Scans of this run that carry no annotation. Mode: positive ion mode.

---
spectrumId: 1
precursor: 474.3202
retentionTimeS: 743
mz: [474.314,472.104,472.387,471.113,409.241,472.354,247.168,406.953,455.243,149.061,219.097,137.004,471.366,254.135,427.311,264.266,297.258,362.305]
intensity: [100.0,25.5,23.3,18.5,17.5,17.5,16.3,16.3,16.3,15.5,15.0,14.7,14.7,14.2,13.5,12.7,12.5,12.5]

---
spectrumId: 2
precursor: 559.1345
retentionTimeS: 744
mz: [559.128,173.078,158.966,257.264,451.810,196.106,175.953,175.152,137.006,356.983,538.337,301.203,184.067,256.262,270.975,372.083,135.005,526.494]
intensity: [100.0,78.6,19.2,15.8,13.4,13.2,13.0,12.4,12.2,10.8,10.8,10.4,9.0,8.8,8.6,8.6,8.2,8.0]

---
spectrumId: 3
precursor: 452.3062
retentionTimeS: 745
mz: [452.304,413.730,135.093,449.411,252.149,280.893,430.783,175.152,389.327,450.449,425.306,123.941,335.274,351.272,329.823,409.349,447.303,228.271]
intensity: [100.0,12.0,11.7,11.1,10.9,10.9,10.9,10.3,9.4,9.4,9.0,8.1,7.8,7.8,7.3,7.3,7.3,7.0]

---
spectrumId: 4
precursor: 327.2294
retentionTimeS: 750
mz: [327.227,266.261,210.184,284.282,273.132,249.945,248.239,261.125,286.305,264.259,144.138,144.954,325.320,280.266,267.260,295.145,284.258,285.219]
intensity: [100.0,27.8,12.6,12.6,11.7,11.0,10.3,10.3,10.3,10.1,9.6,9.4,9.4,9.2,9.0,8.3,7.2,7.2]

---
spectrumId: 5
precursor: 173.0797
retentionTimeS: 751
mz: [173.078,157.080,159.109,120.079,141.986]
intensity: [100.0,17.3,15.8,11.5,11.2]

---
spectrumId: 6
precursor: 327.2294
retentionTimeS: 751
mz: [327.227,286.316,248.249,285.272,311.293,177.170,195.176,303.304,155.183,184.976,184.884,311.335,286.137,269.216,249.253,284.298,296.144,312.164]
intensity: [100.0,18.2,10.9,9.5,9.5,8.9,8.8,8.6,8.2,8.2,8.1,7.2,6.8,6.7,6.5,5.6,5.6,4.9]

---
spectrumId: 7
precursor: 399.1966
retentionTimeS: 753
mz: [172.116,173.118,116.054,184.073,233.185,368.766,106.067,280.259,158.966,174.111,397.315,262.238,397.286,378.773,339.184,175.111,387.769,265.973]
intensity: [100.0,21.2,16.5,6.9,6.7,6.6,6.4,6.3,6.1,6.1,5.8,5.7,5.5,5.4,5.3,5.1,4.9,4.8]

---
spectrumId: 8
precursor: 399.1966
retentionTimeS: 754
mz: [172.115,116.052,399.191,173.117,174.112,264.270,397.010,135.005,184.077,396.308,369.997,250.253,358.994,217.163,307.236,378.006,392.350,283.219]
intensity: [100.0,30.6,23.4,14.7,9.5,8.6,6.2,5.9,5.8,5.7,5.5,5.4,5.3,5.1,5.1,5.1,4.8,4.7]

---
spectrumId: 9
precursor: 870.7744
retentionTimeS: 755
mz: [494.568,495.569,172.117,559.533,280.239,496.563,216.923,554.461,146.976,309.042,109.100,184.078,338.964,362.858,226.952,746.890,836.661,270.992]
intensity: [100.0,48.3,19.4,17.0,12.0,12.0,10.3,10.1,9.6,9.6,9.3,9.3,9.1,9.1,9.0,9.0,8.8,8.5]

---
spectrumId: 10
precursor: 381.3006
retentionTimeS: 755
mz: [381.299,323.192,116.050,152.967,173.119,129.046,167.010,199.023,328.180,378.324,236.933,172.120,151.055,323.288,343.129,336.171,133.010,149.136]
intensity: [100.0,5.9,5.1,5.1,5.0,4.6,4.6,4.6,4.5,4.3,4.1,3.9,3.5,3.4,3.2,3.0,2.8,2.7]

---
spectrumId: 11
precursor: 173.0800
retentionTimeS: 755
mz: [173.079,131.931,146.087]
intensity: [100.0,11.2,7.8]

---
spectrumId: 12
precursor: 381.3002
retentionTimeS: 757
mz: [381.296,98.049,110.974,239.236,355.237,109.100,167.038,135.010,267.192,157.120,170.994,264.269,162.971,110.110,175.956,243.941,329.216,365.334]
intensity: [100.0,10.0,9.5,9.4,9.3,8.5,8.5,7.8,7.3,7.1,7.0,6.7,6.6,6.4,6.0,5.8,5.8,5.4]

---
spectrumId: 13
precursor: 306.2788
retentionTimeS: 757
mz: [306.277,133.116,304.146,269.039,242.845,270.880]
intensity: [100.0,29.8,29.2,24.7,22.5,20.8]

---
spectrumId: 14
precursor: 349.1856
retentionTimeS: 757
mz: [349.182,306.278,347.207,142.072,297.749,347.130,294.277,347.300,129.067,265.273,278.902,305.832,329.122,335.143,343.992,307.282,308.056]
intensity: [100.0,35.6,13.4,13.2,12.5,11.4,9.9,9.9,9.7,9.5,9.1,9.1,8.4,8.4,7.6,6.9,5.2]

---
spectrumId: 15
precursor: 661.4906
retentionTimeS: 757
mz: [661.483,137.022,415.190,659.408,659.601,252.880,164.907,471.117,182.892,309.203,393.200,184.070,315.139,524.806,472.092,628.403,454.903,617.183]
intensity: [100.0,11.5,10.6,10.4,10.4,10.2,9.7,9.5,9.4,9.4,9.4,9.2,9.0,9.0,8.7,8.7,8.5,8.5]

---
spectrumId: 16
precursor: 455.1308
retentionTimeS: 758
mz: [415.187,455.125,172.114,116.051,417.180,395.153,396.150,284.034,156.138,129.986,241.993,416.189,453.504,188.971,269.088,385.754,453.305,242.963]
intensity: [100.0,17.7,13.8,13.5,12.7,12.3,8.9,8.6,8.4,8.2,7.8,7.6,7.6,7.2,7.2,7.1,7.1,6.9]

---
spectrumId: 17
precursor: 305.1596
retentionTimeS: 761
mz: [305.158,149.129,247.103,265.214,290.232,199.895,215.086,302.292,212.235]
intensity: [100.0,7.6,7.0,6.7,6.6,5.4,4.7,3.6,3.5]

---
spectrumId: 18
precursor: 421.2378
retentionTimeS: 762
mz: [172.115,254.249,382.075,318.006,400.085,184.077,294.943,353.255,149.144,418.830,216.921,262.257,300.134,349.287,204.090,418.272,217.927,116.057]
intensity: [100.0,76.9,60.1,57.7,56.2,51.4,31.7,31.7,30.3,28.8,27.9,26.9,26.9,26.9,26.4,26.4,25.5,25.0]

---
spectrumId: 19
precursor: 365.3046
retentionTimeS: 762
mz: [365.303,177.164,363.285,145.098,109.100,184.075,292.127,226.953,299.145,119.085,147.114,321.116,363.245,264.278,325.360,269.199,182.895,159.112]
intensity: [100.0,11.7,10.9,10.7,10.0,9.9,9.7,9.6,9.2,9.1,9.1,9.1,8.4,8.3,7.8,7.6,7.5,7.3]

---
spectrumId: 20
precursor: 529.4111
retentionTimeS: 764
mz: [529.405,148.050,423.154,421.253,156.140,526.458,488.113,314.147,485.373,371.262,463.415,489.308,317.014,372.267,365.296,527.404,380.872,491.359]
intensity: [100.0,12.0,8.6,8.3,8.2,8.2,7.4,7.3,7.0,6.8,6.8,6.8,6.6,6.6,6.4,6.1,6.0,5.9]

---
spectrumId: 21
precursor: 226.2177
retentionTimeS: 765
mz: [226.216,100.073,118.969,209.156,184.213,211.118,130.948,173.974,98.963,126.966,201.974,212.955,197.119,204.963,166.160]
intensity: [100.0,12.3,11.5,10.9,10.0,10.0,9.2,9.2,8.6,8.4,8.2,8.2,7.4,7.2,5.9]

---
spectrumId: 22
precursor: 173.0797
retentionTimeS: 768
mz: [173.078,135.104,134.095,146.083,171.096,133.971,153.955]
intensity: [100.0,16.9,10.4,9.9,9.9,9.7,9.5]

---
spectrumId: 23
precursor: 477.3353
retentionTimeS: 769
mz: [477.331,475.319,270.975,475.106,135.000,271.976,474.201,323.206,467.133,411.317,473.283,136.004,158.097,167.103,437.296,200.949,406.953,439.129]
intensity: [100.0,50.2,29.7,22.3,18.6,17.2,15.9,14.2,13.2,12.7,12.0,11.5,11.3,11.3,11.3,11.0,11.0,11.0]

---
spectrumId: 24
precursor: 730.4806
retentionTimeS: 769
mz: [730.477,184.074,378.333,592.562,591.562,728.548,107.974,167.973,324.288,168.064,311.300,337.940,307.285,728.697,727.419,381.124,728.510,329.234]
intensity: [100.0,59.9,35.8,31.0,19.9,17.9,16.9,15.1,15.1,14.6,14.6,14.6,14.1,13.8,13.0,12.5,12.5,12.3]

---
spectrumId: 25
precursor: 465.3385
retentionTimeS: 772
mz: [465.333,463.292,399.190,440.837,199.021,217.190,373.039,337.274,462.379,200.952,311.296,444.291,136.108,463.331,216.167,431.216,332.830,270.314]
intensity: [100.0,18.9,18.7,15.3,15.0,14.8,14.6,11.8,11.6,10.9,10.5,10.5,10.2,10.0,9.8,9.8,9.1,8.9]

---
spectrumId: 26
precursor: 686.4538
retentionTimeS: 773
mz: [686.449,348.937,683.630,684.376,336.923,683.434,622.811,659.516,684.633,590.900,682.273,448.310,681.349,184.073,334.276,351.970,589.382,683.704]
intensity: [100.0,5.6,5.6,5.4,5.3,5.2,5.1,5.0,4.8,4.7,4.5,4.5,4.5,4.4,4.3,4.3,4.3,4.3]

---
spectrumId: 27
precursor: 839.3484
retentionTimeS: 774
mz: [431.170,227.079,432.171,433.166,172.117,228.081,116.054,245.090,434.166,229.075]
intensity: [100.0,25.1,23.0,14.6,12.7,3.0,2.7,2.6,2.3,2.0]

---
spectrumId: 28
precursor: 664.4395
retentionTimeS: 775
mz: [664.440,255.879,205.153,252.907,311.297,217.110,277.925,408.049,232.908,135.103,136.107,311.337,662.460,661.435,259.918,283.262,462.113,601.049]
intensity: [100.0,3.5,3.4,3.4,3.4,3.3,3.2,3.2,3.2,3.1,3.1,3.0,3.0,3.0,2.9,2.8,2.8,2.8]

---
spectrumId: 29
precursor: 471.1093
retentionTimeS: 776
mz: [471.113,431.173,172.119,116.055,431.312,469.473,151.076,117.057,273.141,388.323,432.177,226.948,227.086,286.231,431.237,270.983,468.483,173.120]
intensity: [100.0,80.3,39.0,26.1,20.8,18.7,14.1,13.9,12.9,12.2,11.8,11.6,11.6,11.4,11.2,11.0,11.0,10.0]

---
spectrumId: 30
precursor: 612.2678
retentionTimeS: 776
mz: [172.120,236.062,116.056,204.090,117.054,200.957,173.118,431.167,433.162,590.898,135.012,187.152,282.285,307.854,472.938,206.089,312.343,336.934]
intensity: [100.0,38.9,33.7,31.5,16.1,14.9,13.2,13.1,10.3,9.4,8.9,8.9,8.9,8.9,8.3,8.2,7.9,7.9]

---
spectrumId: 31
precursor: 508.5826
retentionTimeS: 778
mz: [505.447,471.130,303.991,216.937,287.972,506.478,283.233,196.873,437.249,495.775,172.114,264.926,306.913,217.956,333.285,506.497,506.369,169.990]
intensity: [100.0,76.0,69.0,66.0,64.0,62.0,61.0,53.0,53.0,52.0,51.0,51.0,51.0,50.0,50.0,50.0,49.0,48.0]

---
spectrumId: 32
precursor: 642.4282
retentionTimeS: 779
mz: [642.433,640.432,640.595,471.106,226.953,640.583,640.922,472.119,598.495,150.127,173.085,375.932,397.221,172.117,422.906,271.212,640.039,339.189]
intensity: [100.0,21.0,20.1,19.3,16.7,14.7,11.8,10.3,10.3,10.0,10.0,8.9,8.9,8.7,8.7,8.6,8.3,8.1]

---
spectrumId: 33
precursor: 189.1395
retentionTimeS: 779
mz: [189.141,134.100,149.123,174.113,146.106,187.130,173.105,119.969,149.951,150.127,160.117,135.104,136.077,148.108,164.907,175.130,129.988]
intensity: [100.0,47.2,43.3,23.8,14.1,12.9,12.5,12.3,11.3,10.3,10.3,9.9,9.9,9.5,9.5,8.9,8.5]

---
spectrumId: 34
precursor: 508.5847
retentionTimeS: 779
mz: [508.587,506.237,135.005,471.111,449.311,232.132,172.993,506.349,254.255,260.841,265.270,268.952,465.330,336.347,506.461,265.970,464.338,371.174]
intensity: [100.0,22.5,19.2,13.8,13.4,13.2,12.4,12.0,11.5,11.1,11.1,10.7,10.1,9.5,9.5,9.3,9.3,8.5]

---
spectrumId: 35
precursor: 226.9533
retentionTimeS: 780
mz: [195.085,225.220,184.987,211.135,210.130,221.150,114.949,161.966,158.964,184.208]
intensity: [100.0,98.3,94.7,91.2,89.5,89.5,77.2,75.4,68.4,68.4]

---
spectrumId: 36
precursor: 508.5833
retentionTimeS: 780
mz: [508.584,471.104,506.226,389.276,303.141,109.102,172.986,309.008,123.052,322.927,347.096,256.310,334.116,505.542,487.287,493.466,306.895,474.405]
intensity: [100.0,17.2,12.5,12.1,11.0,10.9,10.2,10.2,9.4,9.3,9.1,8.6,8.6,8.5,8.3,8.1,8.0,7.8]

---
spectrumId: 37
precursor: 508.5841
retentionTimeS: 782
mz: [508.580,505.461,381.299,506.465,471.120,506.079,204.087,116.054,463.308,471.228,412.221,127.040,234.903,469.752,292.961,506.582,173.123,284.332]
intensity: [100.0,13.8,12.6,12.3,9.7,8.5,8.1,7.8,7.7,7.7,7.6,7.3,7.3,7.3,7.0,6.9,6.8,6.6]

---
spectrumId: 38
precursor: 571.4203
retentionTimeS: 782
mz: [571.417,210.115,505.416,441.380,568.879,157.098,344.897,200.946,485.913,233.098,166.093,238.252,332.289,554.480,228.957,568.243,371.181,527.221]
intensity: [100.0,11.1,10.0,9.7,9.7,9.2,9.0,8.7,8.7,8.5,7.7,7.7,7.4,7.2,7.0,7.0,6.9,6.9]

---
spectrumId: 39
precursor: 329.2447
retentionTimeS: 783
mz: [327.230,285.279,290.157,154.165,97.097,163.001,286.316,287.337,286.278,267.266,268.267,271.238,282.888,327.301,227.144,262.241,289.263,287.310]
intensity: [100.0,62.6,61.6,60.6,59.6,58.6,56.5,56.5,55.5,49.5,46.5,43.4,43.4,39.4,38.4,38.4,35.4,34.3]

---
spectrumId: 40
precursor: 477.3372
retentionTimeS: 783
mz: [477.333,475.321,270.975,475.396,436.726,173.077,461.348,475.096,362.153,474.369,218.109,240.018,259.166,107.049,275.017,274.130,435.292,444.160]
intensity: [100.0,44.9,14.7,12.9,10.6,9.5,9.5,8.9,8.8,8.5,8.2,7.9,7.9,7.6,7.2,7.0,7.0,7.0]

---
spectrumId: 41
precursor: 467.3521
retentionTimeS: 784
mz: [467.352,172.116,465.332,341.201,183.183,140.152,253.082,435.334,134.994,130.980,444.303,325.267,176.112,127.995,149.144,387.189,464.447,375.214]
intensity: [100.0,46.4,32.7,18.8,17.5,16.2,16.0,16.0,15.2,15.0,14.7,14.5,14.0,13.7,13.4,13.4,13.4,13.2]

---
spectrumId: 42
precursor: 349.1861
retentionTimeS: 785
mz: [349.183,264.268,184.072,150.130,177.997,347.263,239.236,226.955,235.095,147.039,343.287,244.186,193.144,199.108,347.333,283.229,347.133,347.178]
intensity: [100.0,14.8,9.9,9.8,8.8,8.5,6.6,6.5,5.8,5.4,5.4,5.1,4.2,4.1,4.0,3.6,3.5,3.2]

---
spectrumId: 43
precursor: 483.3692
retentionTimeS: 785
mz: [483.363,481.554,480.549,445.344,481.344,271.782,480.442,236.067,135.010,173.077,300.917,439.346,300.278,332.989,439.292,381.318,442.288,438.345]
intensity: [100.0,64.4,46.1,18.1,16.1,12.1,12.1,11.9,11.7,11.1,11.1,10.7,10.5,10.5,10.1,9.9,9.1,8.9]

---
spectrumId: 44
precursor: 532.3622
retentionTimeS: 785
mz: [532.358,465.218,323.199,521.852,163.103,259.099,529.380,464.346,133.077,509.303,497.315,493.360,466.866,516.551,226.952,463.201,521.365,529.412]
intensity: [100.0,2.5,1.6,1.5,1.4,1.4,1.4,1.4,1.4,1.4,1.3,1.3,1.2,1.2,1.2,1.2,1.2,1.2]

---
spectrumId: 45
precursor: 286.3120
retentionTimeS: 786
mz: [286.310,284.291,284.332,233.901,220.937,184.887,139.110]
intensity: [100.0,12.8,9.8,8.9,8.5,6.6,6.0]

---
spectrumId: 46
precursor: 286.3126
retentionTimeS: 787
mz: [286.310,284.288,240.154,98.102,279.916,271.244,95.082,284.146,247.184,269.310,220.230,229.026,218.924]
intensity: [100.0,13.4,10.4,10.2,10.2,9.5,7.5,6.9,6.4,6.4,5.6,5.4,4.7]

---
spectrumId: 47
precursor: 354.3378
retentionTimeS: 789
mz: [354.335,184.071,264.270,118.971,125.011,323.178,344.779,331.303,95.086,267.267,287.972,173.127,265.269,295.101,313.299,292.185,193.193,352.202]
intensity: [100.0,23.2,16.3,8.4,7.4,7.0,6.8,6.7,6.6,6.0,6.0,5.9,5.9,5.8,5.8,5.5,5.4,5.3]

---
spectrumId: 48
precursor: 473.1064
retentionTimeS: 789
mz: [473.101,471.104,172.114,200.953,135.004,336.920,255.138,202.991,136.006,116.052,455.328,404.184,300.092,471.360,270.979,266.854,457.314,470.382]
intensity: [100.0,76.4,39.4,32.2,21.5,18.5,14.9,11.6,11.4,11.0,10.7,10.3,10.1,10.1,9.9,9.5,9.5,9.5]

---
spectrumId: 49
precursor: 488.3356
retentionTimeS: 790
mz: [488.332,216.923,352.902,200.954,447.320,354.975,386.294,226.952,282.032,404.973,336.935,181.040,337.172,420.971,177.112,432.172,486.747,186.131]
intensity: [100.0,5.7,3.6,3.5,3.4,3.2,2.9,2.8,2.6,2.5,2.4,2.3,2.3,2.3,2.2,2.2,2.2,2.1]

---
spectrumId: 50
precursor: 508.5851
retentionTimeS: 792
mz: [508.579,270.311,506.550,256.289,200.954,467.339,150.123,184.889,285.340,140.957,505.570,116.054,206.099,302.213,344.927,492.546,506.464,254.278]
intensity: [100.0,5.8,5.0,4.5,4.4,4.3,4.1,4.1,4.1,4.0,4.0,3.9,3.7,3.7,3.6,3.5,3.5,3.3]

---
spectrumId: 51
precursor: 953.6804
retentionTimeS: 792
mz: [953.675,226.950,495.577,501.006,952.121,172.123,244.980,590.779,494.569,217.108,287.961,770.875,496.292,146.991,483.131,494.899,454.827,471.107]
intensity: [100.0,19.3,16.6,13.3,12.9,12.2,12.0,12.0,11.6,11.4,11.2,11.2,11.0,10.6,10.6,10.6,10.4,10.0]

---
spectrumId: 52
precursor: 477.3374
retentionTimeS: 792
mz: [477.332,475.322,475.100,270.973,135.004,474.104,116.050,418.313,218.921,158.959,216.917,335.267,474.808,474.318,136.913,161.056,206.894,167.991]
intensity: [100.0,37.4,15.6,13.2,10.1,10.1,9.3,9.3,8.7,8.6,8.1,7.7,7.7,7.4,7.2,6.9,6.9,6.8]

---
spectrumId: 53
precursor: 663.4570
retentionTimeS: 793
mz: [439.204,495.269,663.462,607.381,496.276,440.207,158.964,307.102,226.948,200.954,384.135,660.421,383.144,497.279,519.429,523.470,495.129,320.240]
intensity: [100.0,93.8,69.8,54.2,44.3,37.5,36.9,32.0,29.5,27.7,26.5,26.5,24.9,23.7,23.4,23.4,21.9,21.5]

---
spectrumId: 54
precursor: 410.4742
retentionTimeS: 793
mz: [410.472,184.072,221.173,264.270,186.884,372.202,216.930,218.915,226.949,399.834,140.148,394.247,242.278,336.284,204.092,316.225,322.967,369.401]
intensity: [100.0,19.3,12.1,10.9,10.0,9.7,9.5,8.9,8.7,8.7,8.5,8.5,8.2,8.2,8.1,7.7,7.7,7.6]

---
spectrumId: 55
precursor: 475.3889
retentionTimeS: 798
mz: [475.387,473.244,473.100,472.251,310.308,270.975,172.118,167.992,311.312,473.342,135.004,133.985,90.976,417.280,200.953,271.990,276.180,473.408]
intensity: [100.0,22.2,19.2,15.4,9.7,7.3,6.1,5.8,4.8,4.5,3.8,3.7,3.4,3.4,3.4,3.4,3.1,3.1]

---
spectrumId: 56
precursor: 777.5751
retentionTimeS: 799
mz: [575.491,471.239,466.535,150.137,95.086,130.156,226.953,508.862,146.980,173.078,290.028,236.164,283.715,654.542,152.133,578.316,158.961,774.619]
intensity: [100.0,98.9,87.1,86.0,77.4,74.2,69.9,65.6,64.5,63.5,63.5,62.4,62.4,61.3,60.2,60.2,58.1,57.0]

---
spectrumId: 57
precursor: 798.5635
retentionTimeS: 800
mz: [136.112,137.114,184.074,121.087,135.002,796.634,662.425,733.542,138.119,294.936,270.979,320.879,560.489,134.108,217.102,732.546,660.599,362.923]
intensity: [100.0,13.8,13.6,6.0,5.9,5.3,4.9,4.1,4.0,3.7,3.7,3.7,3.5,3.4,3.4,3.3,3.2,3.1]

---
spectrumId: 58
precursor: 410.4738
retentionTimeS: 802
mz: [410.471,265.279,264.270,125.000,216.932,175.146,96.092,158.187,184.072,172.115,164.144,273.264,394.333,343.250,272.968,189.124,214.249,294.888]
intensity: [100.0,18.5,14.9,14.6,13.8,13.4,11.9,11.7,11.5,11.3,11.2,11.2,10.6,9.5,9.3,8.9,8.9,8.7]

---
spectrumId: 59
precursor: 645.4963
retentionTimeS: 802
mz: [645.490,341.358,642.589,552.279,642.429,128.963,410.220,216.914,643.383,217.105,378.913,158.959,643.678,173.132,443.923,643.991,643.434,509.330]
intensity: [100.0,1.9,1.8,1.6,1.5,1.2,1.2,1.2,1.2,1.2,1.2,1.2,1.2,1.1,1.1,1.1,1.1,1.1]

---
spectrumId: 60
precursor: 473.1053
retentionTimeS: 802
mz: [473.099,471.105,172.116,116.053,200.954,336.932,270.980,471.325,471.241,268.022,129.148,220.071,310.321,355.304,334.808,121.099,285.020,404.023]
intensity: [100.0,77.8,45.9,26.5,15.1,12.6,11.2,10.7,9.9,8.8,8.1,8.1,7.7,7.1,6.9,6.7,6.5,6.4]

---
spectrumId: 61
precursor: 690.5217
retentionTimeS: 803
mz: [687.440,690.517,688.445,686.439,218.921,549.479,150.128,688.631,687.588,149.027,688.677,135.002,294.697,362.923,217.105,687.116,200.950,404.308]
intensity: [100.0,97.2,48.7,17.4,14.3,14.0,13.5,12.0,11.3,11.1,10.8,9.8,9.6,9.6,9.3,9.3,9.2,9.2]

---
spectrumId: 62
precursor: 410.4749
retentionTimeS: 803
mz: [410.474,184.071,408.367,339.305,161.129,186.079,264.283,302.140,408.339,266.278,91.054,381.163,224.879,229.982,266.165,408.251,407.949,343.221]
intensity: [100.0,38.3,27.7,16.6,16.2,13.0,12.5,12.3,11.3,10.9,10.4,10.2,9.6,9.4,9.4,9.4,9.1,8.9]

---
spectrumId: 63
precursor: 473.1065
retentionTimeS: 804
mz: [471.106,473.104,172.115,128.144,200.953,116.051,173.117,270.971,268.022,135.003,135.024,218.918,308.280,469.959,284.020,406.941,367.022,397.157]
intensity: [100.0,76.4,43.8,21.5,19.7,9.3,8.0,6.7,6.2,6.2,6.0,5.8,5.7,5.6,5.1,5.1,4.9,4.9]

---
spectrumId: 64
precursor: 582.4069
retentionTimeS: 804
mz: [582.400,538.525,282.280,300.295,156.138,539.530,580.481,395.220,580.597,284.284,363.234,514.328,151.129,268.081,299.038,456.179,572.193,283.283]
intensity: [100.0,88.7,64.5,44.0,34.5,29.7,26.3,25.4,22.3,21.7,21.1,21.1,20.5,20.2,20.2,20.2,20.2,19.6]

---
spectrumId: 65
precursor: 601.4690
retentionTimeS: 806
mz: [601.463,599.475,150.126,537.904,162.055,351.015,226.950,158.960,362.934,135.001,286.013,598.315,562.508,282.189,598.388,200.950,151.134,418.419]
intensity: [100.0,12.2,6.9,5.0,4.8,4.6,4.6,4.5,4.5,4.4,4.4,4.3,3.9,3.8,3.8,3.6,3.6,3.6]

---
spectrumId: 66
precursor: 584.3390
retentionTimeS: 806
mz: [584.333,582.403,282.280,283.287,455.188,172.116,538.522,300.289,268.081,529.385,539.519,157.137,265.263,395.210,284.292,185.133,581.408,156.138]
intensity: [100.0,75.7,64.8,29.4,28.7,26.7,21.2,19.8,16.3,16.0,16.0,15.1,14.9,14.7,14.5,14.3,14.0,13.6]

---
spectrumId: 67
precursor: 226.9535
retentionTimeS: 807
mz: [183.083,120.074,146.956,184.205,158.958,210.111,111.085,128.141,184.989,184.175,185.106,118.971,212.108,225.148,222.092,181.155,110.098,114.846]
intensity: [100.0,95.8,88.7,88.7,81.7,74.6,73.2,69.0,69.0,66.2,66.2,53.5,52.1,52.1,46.5,45.1,43.6,38.0]

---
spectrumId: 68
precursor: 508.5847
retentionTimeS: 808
mz: [508.580,257.300,256.301,506.564,465.375,506.467,105.074,285.219,381.299,472.253,134.996,270.311,133.100,182.992,466.513,493.567,450.284,506.381]
intensity: [100.0,3.9,3.6,3.5,3.1,2.7,2.5,2.2,2.2,2.2,2.1,2.1,2.0,2.0,1.9,1.9,1.9,1.9]

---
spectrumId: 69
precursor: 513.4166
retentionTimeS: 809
mz: [513.411,510.591,256.265,511.411,511.315,475.320,226.951,283.261,511.596,383.326,511.561,262.180,510.320,109.100,511.359,136.108,174.941,231.248]
intensity: [100.0,6.3,3.7,3.5,3.4,3.3,3.3,3.1,2.9,2.6,2.3,2.2,2.2,2.1,2.1,2.1,2.0,2.0]

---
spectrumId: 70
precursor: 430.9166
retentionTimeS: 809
mz: [226.950,429.376,429.312,158.964,296.891,310.303,322.959,177.072,187.150,228.954,296.860,365.292,363.158,393.366,396.174,428.262,429.247,297.145]
intensity: [100.0,18.5,14.7,13.4,10.2,9.7,8.9,7.8,7.8,7.8,7.7,7.3,7.2,7.0,6.9,6.9,6.9,6.7]

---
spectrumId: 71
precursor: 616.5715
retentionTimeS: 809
mz: [150.128,173.078,613.442,614.455,614.445,414.289,316.203,191.080,273.221,473.434,271.228,420.880,577.432,363.928,569.458,613.547,614.528,294.950]
intensity: [100.0,62.3,46.1,45.6,41.9,37.7,37.2,36.1,34.6,34.0,33.0,30.9,30.4,29.3,28.8,28.8,28.3,26.7]

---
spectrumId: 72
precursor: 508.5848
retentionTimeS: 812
mz: [508.581,441.302,256.300,231.175,256.258,506.485,442.300,226.957,311.932,443.320,490.336,310.847,428.996,503.315,256.988,158.974,266.184,334.367]
intensity: [100.0,10.2,5.6,3.6,3.5,3.2,3.1,2.6,2.4,2.4,2.3,2.2,2.2,2.2,2.2,2.1,2.1,2.0]

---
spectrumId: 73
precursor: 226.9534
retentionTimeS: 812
mz: [225.136,158.962,152.106,184.202,142.932,195.090,170.097,210.110,171.088,185.203,143.959,212.134]
intensity: [100.0,89.5,76.8,64.2,62.1,59.0,50.5,44.2,43.2,42.1,41.1,30.5]

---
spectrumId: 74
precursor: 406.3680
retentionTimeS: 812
mz: [406.363,184.073,125.007,163.154,264.266,200.954,224.000,135.024,343.313,283.155,363.336,366.385,139.150,271.110,307.236,382.922,404.328,135.003]
intensity: [100.0,7.2,5.6,5.0,4.2,4.1,3.8,3.7,3.6,3.5,3.5,3.3,3.2,3.2,3.2,3.0,2.9,2.7]

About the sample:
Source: Veillonella sp. 6127
MS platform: maXis
This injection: material: biofilm extract
Title: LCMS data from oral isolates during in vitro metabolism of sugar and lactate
